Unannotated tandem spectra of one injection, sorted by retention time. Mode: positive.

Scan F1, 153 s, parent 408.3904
89.0605	17
133.0858	19
149.0232	3
151.0963	4
177.1121	6
195.1227	100
391.3437	68

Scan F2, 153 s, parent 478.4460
88.1128	76
395.2034	2
419.2456	2
478.4482	100

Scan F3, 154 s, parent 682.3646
393.0854	1
525.1807	3
581.2430	14
637.3069	25
682.3645	100

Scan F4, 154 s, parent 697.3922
525.1814	7
581.2454	30
637.3071	100

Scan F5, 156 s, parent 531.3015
119.0859	100
133.0648	21
135.0804	2
235.1492	6
237.1646	2
243.1019	4
261.1103	2
263.1287	18
307.1182	10
397.2017	19
411.1808	17
529.5884	2

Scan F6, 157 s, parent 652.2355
184.0726	14
523.1614	3
532.2198	2
579.2261	7
616.1547	2
635.2892	100

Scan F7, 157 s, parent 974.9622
581.2440	12
637.3054	100
638.3088	10
639.3105	7
640.3158	3
654.3323	19
655.3297	2
659.2885	70
966.4445	4
974.9579	76

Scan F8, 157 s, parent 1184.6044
119.0853	2
397.2014	5
411.1819	3
531.2744	100
548.3013	12
637.3058	7
654.3333	3
1184.6005	46

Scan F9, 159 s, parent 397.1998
57.0350	2
103.0542	2
107.0882	4
117.0689	4
119.0860	63
133.0620	8
135.0833	7
149.0977	3
173.0978	3
199.1132	2
263.1311	34
315.2154	2
315.2301	4
325.1583	2
337.3017	7
379.3121	9
397.2010	100

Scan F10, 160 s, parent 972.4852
525.1796	3
581.2432	17
637.3056	100
638.3083	2
654.3331	34
972.4829	27

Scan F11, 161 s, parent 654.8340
337.0234	4
393.0862	4
469.1157	3
525.1807	14
581.2435	49
582.2481	10
637.3061	100
638.3110	31
654.8322	2

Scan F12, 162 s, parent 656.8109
337.0247	2
393.0812	3
525.1838	7
526.1824	3
527.1878	8
581.2426	26
582.2290	2
582.2512	5
583.2463	35
637.3063	69
638.2955	4
639.3123	100
640.3089	2
654.3271	11
656.8093	27

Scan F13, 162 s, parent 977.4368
341.2239	2
341.2506	5
369.2872	3
637.3127	3
659.2869	96
660.2904	3
675.2614	5
696.3789	2
744.2599	2
853.2482	4
917.4118	2
974.3133	4
977.4373	100

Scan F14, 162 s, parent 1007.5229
354.3487	6
369.2980	100
370.2979	97
371.3033	42
581.2427	12
637.3039	73
638.2887	7
654.3416	18
659.2812	13
660.2800	8
676.2737	10
677.2679	20
724.3924	26
724.4161	31
737.2947	7
947.5219	47
990.6325	6
1007.5354	8

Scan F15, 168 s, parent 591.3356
59.0630	14
60.0647	2
60.0825	1
119.0856	4
120.0915	1
133.0647	1
177.1320	2
243.1016	1
263.1262	1
264.1308	2
397.1884	1
397.2062	1
398.2061	3
412.1873	1
531.2665	3
532.2783	22
533.3648	3
591.3368	100

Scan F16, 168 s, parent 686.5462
117.0904	1
133.0908	4
156.1127	2
184.0683	1
196.9790	4
220.1750	1
299.2910	2
343.3116	2
506.2557	6
506.2771	3
553.2405	3
566.3023	2
566.3246	2
581.4667	2
584.3513	3
626.3857	1
669.5042	11
686.5424	100

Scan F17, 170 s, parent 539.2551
104.1073	14
105.1096	3
107.0490	5
124.9997	4
131.0849	3
159.0795	23
175.0152	8
184.0728	66
185.0753	17
231.0771	5
253.1205	4
483.1950	11
521.3792	37
539.2558	100

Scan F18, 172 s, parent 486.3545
88.1124	31
217.9628	2
338.9475	1
339.2841	2
369.3521	3
371.3631	2
403.1683	3
426.1534	2
433.3690	5
451.2541	2
451.3434	3
451.3665	2
451.3928	2
468.3967	2
469.3174	2
469.3871	6
469.4000	2
486.3571	100

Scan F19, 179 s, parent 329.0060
59.0635	3
80.9746	3
88.1119	9
98.9839	75
112.9751	4
174.9916	40
176.9855	17
187.0524	4
225.0709	3
250.9986	13
252.9962	36
284.2924	22
329.0069	100

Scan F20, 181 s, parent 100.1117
53.0421	5
53.0588	3
55.0573	100
58.0675	3
83.0878	79
100.1144	88

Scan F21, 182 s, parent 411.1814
132.1311	2
133.0648	12
310.1727	5
323.2068	6
329.2420	38
351.3106	100

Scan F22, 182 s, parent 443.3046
309.2118	14
323.2266	100
383.2460	16
383.2804	7

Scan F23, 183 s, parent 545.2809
119.0873	3
165.0325	5
183.0412	14
229.0024	32
361.1025	3
379.1064	10
435.1708	100
485.2024	3
485.2541	3
485.2922	2
545.2836	51

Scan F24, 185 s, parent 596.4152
123.0432	13
365.1790	5
403.3580	100
427.3558	11
468.3743	4
497.2745	7
525.4615	11
536.2355	9
536.2910	4
538.3989	7
543.3516	7
543.3779	13
543.4777	21
561.3807	9
561.4866	78
579.3957	8
579.4947	14
596.4194	96

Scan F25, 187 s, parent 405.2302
59.0743	2
95.0844	1
133.0843	2
149.0181	2
321.1405	1
322.1720	2
322.2290	1
323.2288	2
327.2868	5
327.3026	1
345.2136	10
345.3052	7
347.2120	2
405.2299	100

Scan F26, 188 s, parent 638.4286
59.0609	15
184.0702	4
353.1826	2
363.1723	6
419.2307	4
475.3052	5
553.2572	4
553.2722	2
581.2405	2
582.2162	3
582.2426	13
582.2839	2
593.3595	11
620.2914	3
621.2848	2
621.3118	10
621.3552	2
638.4240	100

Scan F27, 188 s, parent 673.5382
329.2433	100
367.2803	17
389.2657	6
613.5013	5
673.5381	64

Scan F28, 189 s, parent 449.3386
59.0625	42
104.9922	8
315.2209	8
356.0726	4
367.2844	100
389.2588	31
449.3406	80

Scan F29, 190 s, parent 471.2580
323.2250	3
327.2857	3
328.2936	17
388.1726	1
413.2691	2
436.2908	15
454.2132	2
454.3002	5
471.2576	100

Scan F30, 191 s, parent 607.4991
323.2252	100
341.2383	2
547.2387	3
607.4974	96

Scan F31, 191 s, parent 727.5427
309.2119	13
323.2278	10
383.2529	8
443.2701	18
607.4973	16
667.5217	100
727.5413	10

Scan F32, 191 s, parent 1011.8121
309.2109	4
635.4939	2
653.5089	3
667.5203	86
727.5376	12
1011.8151	100

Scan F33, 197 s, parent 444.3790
59.0625	42
88.1124	2
121.0656	1
175.9212	2
185.1173	5
217.9638	3
233.1904	2
309.2094	2
310.2119	2
315.1774	6
323.2234	6
324.0021	3
324.2239	18
384.2496	6
384.2829	2
427.3094	9
427.3781	3
444.3787	100

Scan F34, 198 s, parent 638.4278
59.0620	16
165.0309	4
297.1284	3
337.0258	3
338.0260	1
353.1873	6
354.1931	5
393.0924	2
394.0847	2
509.1992	1
526.2053	1
526.2269	1
578.2023	2
581.2374	2
581.2833	1
582.2826	26
621.2896	3
638.4290	100

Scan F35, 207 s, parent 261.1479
88.1097	14
98.9767	100
99.9792	24
128.9492	15
140.0023	27
140.9600	8
141.0036	37
141.0398	34
159.0299	31
159.9994	8
160.0319	16
201.0596	65
201.1084	18
219.0927	45
233.1388	5

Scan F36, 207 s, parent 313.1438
91.0549	80
149.0217	100
205.0836	35
212.1284	6
226.1438	3
239.0697	18
239.1248	2
253.0101	5
253.0537	3
296.2081	4
313.1453	44

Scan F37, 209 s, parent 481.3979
59.0648	4
88.1125	100
89.1146	42
89.1237	9
173.0739	9
257.0050	15
372.0953	5
413.2548	26
413.2682	5
421.3070	14
446.3784	5
464.3766	30
464.4052	43

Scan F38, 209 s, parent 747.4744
163.1113	3
177.0895	15
178.0937	6
276.0956	10
294.1068	3
309.2802	3
382.1414	5
413.2635	4
438.2036	9
456.2164	7
506.1928	40
544.2375	3
562.2557	42
600.3046	12
618.3175	100
674.3862	34
730.4386	24
747.4705	60

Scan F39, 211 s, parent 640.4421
123.0424	2
250.1714	3
413.2634	4
429.3918	2
447.3817	100
464.4054	4
622.4035	2
623.3441	5
640.4397	96

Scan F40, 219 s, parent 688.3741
105.0703	6
133.0841	4
149.0225	10
279.1597	4
285.1704	9
391.2830	25
395.2069	3
411.2002	3
413.2155	3
431.2281	26
503.3049	19
511.2526	7
533.2777	3
549.2704	14
551.2841	41
671.3407	63
671.4921	5
688.3690	100

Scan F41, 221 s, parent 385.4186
59.0627	5
74.0979	2
88.0744	2
88.1128	100
133.0663	2
147.1159	2
173.0856	2
221.0521	2
264.9481	3
298.1784	2
324.3188	2
367.3310	10
368.2697	4
368.3010	4
368.3653	5
385.4177	23

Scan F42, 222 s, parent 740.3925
88.1126	16
133.0859	1
381.2963	1
382.3012	2
413.2656	1
414.2734	2
522.2554	1
616.1752	1
619.3433	1
620.3552	1
636.2336	1
655.3009	1
655.3316	1
658.3096	1
680.3745	6
699.2476	1
722.5173	1
740.3884	100

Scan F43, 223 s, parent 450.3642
59.0628	100
60.0652	11
60.0829	18
88.1135	3
149.0217	7
151.0957	6
167.0318	2
347.3166	30
391.2834	11
415.3390	2
432.3784	3
433.1519	2
433.3890	10

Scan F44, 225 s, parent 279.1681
54.9875	2
88.1134	8
98.9759	100
149.0229	39
157.0544	3
158.9962	32
159.0330	81
177.0459	2
201.0475	22
205.0854	5
219.0205	3
219.0564	14
219.0904	22

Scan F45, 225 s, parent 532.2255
119.0824	3
147.0219	13
159.0184	3
165.0342	4
210.9926	4
223.0417	3
228.9962	2
229.0107	3
264.1312	4
277.2177	2
361.0868	8
361.1124	3
401.1394	9
417.1590	79
473.2583	2
515.3399	6
515.3650	15
532.2266	100

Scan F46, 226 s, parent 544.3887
88.1128	15
104.1090	2
135.0740	2
135.0863	1
154.1095	3
167.9929	2
184.0751	9
227.0847	8
400.2353	2
413.2722	2
484.1131	11
485.3712	4
509.3757	1
509.4219	4
526.3189	4
526.3373	3
544.3937	100

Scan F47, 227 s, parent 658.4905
59.0606	1
88.1156	1
133.0628	1
177.0912	17
267.1159	1
268.1087	1
268.1911	3
315.2790	1
353.2200	1
459.2855	2
555.2815	1
595.3882	2
595.4278	1
598.4080	2
598.4498	3
641.4589	8
656.3510	1
658.4880	100

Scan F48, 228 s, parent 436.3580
71.0865	3
100.1124	5
101.1159	2
113.1334	3
149.0225	81
167.0326	13
261.1508	5
279.1582	14
391.2832	100
419.3167	2

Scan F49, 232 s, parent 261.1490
82.9976	10
88.1127	21
98.9752	100
99.9773	11
140.0012	36
140.9623	13
141.0020	17
141.0401	21
159.0313	21
159.9966	9
160.0348	9
160.0418	12
200.9778	10
201.0259	11
201.0682	19
201.0991	19
244.1253	16
244.1584	9

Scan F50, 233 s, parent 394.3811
59.0621	19
71.0876	7
88.1135	9
149.0223	79
150.0265	100
151.0280	97
152.0300	39
167.0317	8
168.0346	10
168.0416	7
169.0384	15
195.1229	20
281.1594	15
282.1626	9
334.0052	8
377.2585	16
377.3256	24
394.3755	22

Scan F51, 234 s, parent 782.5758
133.0847	1
184.0725	13
307.2695	1
309.2771	5
310.2778	1
413.2643	1
463.2509	2
764.4659	1
764.5121	4
764.5375	3
773.9499	1
778.2472	2
779.0690	2
779.1044	1
779.2922	2
779.4912	1
779.5081	2
782.5692	100

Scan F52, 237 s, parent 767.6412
117.0908	4
175.1319	7
233.1740	5
291.2176	4
483.3526	100
750.6084	32
767.6364	66

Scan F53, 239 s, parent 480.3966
88.1126	91
89.1158	34
90.1185	3
445.3643	8
480.3945	100

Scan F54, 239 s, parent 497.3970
59.0634	27
62.9863	3
89.0567	2
184.0735	11
283.1729	3
284.1723	3
377.0594	4
415.2760	10
437.2674	2
437.3242	5
441.2133	3
444.3844	10
453.2646	6
479.3465	3
479.3965	7
480.4192	12
480.4704	7
497.3926	100

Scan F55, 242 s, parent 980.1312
133.0860	9
177.1145	4
239.1475	4
307.2614	10
309.2793	35
310.2827	5
327.2002	8
371.2258	5
415.2482	5
520.3296	5
918.1123	5
971.6072	6
974.2729	9
974.5623	5
975.6176	12
975.8734	24
976.1293	12
980.1288	100

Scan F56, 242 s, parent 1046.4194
133.0867	5
177.1079	4
307.2613	9
308.2646	4
309.2776	22
310.2826	6
415.2615	4
432.2840	4
784.5624	4
1028.6454	4
1037.9036	5
1040.6732	7
1041.0289	6
1042.1224	7
1042.1602	10
1042.1895	4
1042.4213	20
1046.4225	100

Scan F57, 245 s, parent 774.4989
89.0603	7
133.0845	12
177.1130	5
184.0733	30
239.1463	5
283.1788	6
309.2789	100
310.2815	21
311.2946	6
327.2015	6
413.2647	5
756.5551	38
764.0720	7
767.4789	18
767.6797	9
770.8827	45
771.0887	24
771.2878	23

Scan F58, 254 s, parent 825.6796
117.0915	3
175.1326	7
233.1745	6
291.2173	6
349.2618	3
541.3943	100
807.5728	2
808.6519	39
825.6771	83

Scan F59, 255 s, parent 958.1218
133.0855	10
177.1090	5
307.2626	5
309.2778	43
310.2828	11
353.3099	5
415.2579	7
652.4184	5
896.1473	9
898.2988	9
927.0934	5
949.3366	5
949.6100	10
953.6057	6
953.8527	9
953.8746	9
954.1196	6
958.1204	100

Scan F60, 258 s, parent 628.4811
104.1066	5
119.0848	3
133.0642	7
177.0902	100
238.1542	3
415.2318	17
569.3580	76
611.4292	19

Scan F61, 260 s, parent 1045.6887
133.0846	2
177.1116	1
307.2624	3
309.2784	14
310.2819	2
327.2019	2
413.2648	1
415.2564	2
459.2776	2
520.3248	1
637.3123	1
638.3062	2
655.4276	2
1040.0021	10
1040.3402	6
1041.4070	3
1041.6615	4
1045.6769	100

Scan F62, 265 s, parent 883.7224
117.0910	3
175.1319	7
233.1730	7
291.2163	4
349.2557	3
599.4366	100
866.6948	32
883.7206	97

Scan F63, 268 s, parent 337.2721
59.0621	10
84.0839	45
150.0298	8
152.0419	8
166.0998	9
168.0739	18
211.1150	20
216.9472	40
226.1532	15
236.1362	26
254.1512	46
279.0927	17
295.2163	6
337.2749	100

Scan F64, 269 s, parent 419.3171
57.0715	9
71.0877	10
85.1027	14
88.1110	9
89.1148	3
127.1497	18
149.0243	58
167.0307	5
275.1651	18
281.1242	1
293.1751	9
336.1825	1
360.3232	10
361.3337	11
384.2980	5
419.3120	100

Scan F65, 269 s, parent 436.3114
98.9756	2
113.1336	2
149.0224	40
167.0318	6
261.1469	3
279.1595	6
374.2735	8
376.2883	71
391.2848	36
419.1677	3
419.3206	3
436.3133	100

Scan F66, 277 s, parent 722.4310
60.0834	1
100.1125	1
101.1107	1
102.1289	38
509.1873	1
621.3118	15
623.3176	1
720.1265	1
722.4290	100

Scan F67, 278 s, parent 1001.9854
133.0855	2
175.1284	1
291.2133	3
307.2581	2
309.2838	12
371.2275	2
643.2854	5
715.5101	1
715.5430	1
716.5229	14
717.5311	20
984.7450	2
984.7862	9
984.8353	2
990.6505	2
996.3181	14
996.6480	6
1001.9888	100

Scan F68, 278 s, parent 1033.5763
413.2671	45
643.2938	83
1033.5704	100

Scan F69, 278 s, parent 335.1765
57.0723	4
149.0219	21
159.0783	3
169.1013	2
193.0430	3
215.1425	6
223.0480	6
227.0824	3
243.1758	11
256.9575	3
266.1033	4
271.2059	28
274.9447	4
277.1372	3
279.1155	11
281.1208	4
283.1431	8
335.1772	100

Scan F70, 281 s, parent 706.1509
85.0821	4
86.0823	5
86.0988	24
184.0770	6
309.2890	5
310.2748	7
359.0606	4
373.1199	8
449.1110	4
565.2394	6
621.3110	48
644.2756	11
644.3024	9
645.3009	44
646.1475	6
646.1890	8
646.2800	14
646.3076	100

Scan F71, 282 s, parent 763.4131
143.1177	53
143.1539	52
184.0736	7
616.1846	4
621.3116	14
643.2947	11
647.2197	3
661.2687	3
703.3032	100
704.3008	2
719.2952	3
721.2886	3
721.3117	2

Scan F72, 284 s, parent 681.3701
215.1433	3
223.0523	6
271.2061	8
279.1151	9
335.1783	12
397.0617	3
453.1233	13
509.1848	35
565.2485	40
621.3102	100
681.3754	9

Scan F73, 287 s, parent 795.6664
117.0924	3
175.1333	8
233.1751	7
291.2177	4
349.2593	2
483.3538	100
736.4654	2
778.4124	10
778.6425	36
795.6663	73

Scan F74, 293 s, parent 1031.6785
133.0857	1
177.1140	1
309.2801	17
310.2835	4
371.2294	1
388.2520	1
392.2883	2
393.2896	1
419.2326	1
595.3358	1
622.3182	3
623.3207	4
624.3204	2
1020.3364	2
1026.0078	13
1026.3384	5
1028.7335	1
1031.6790	100

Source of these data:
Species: Rattus norvegicus
Time: 4 week of age
Material: plasma
Strain: high capacity runner (HCR)
Sex: Male
Treatment: untrained control
Method: RP LC-QTOF
Data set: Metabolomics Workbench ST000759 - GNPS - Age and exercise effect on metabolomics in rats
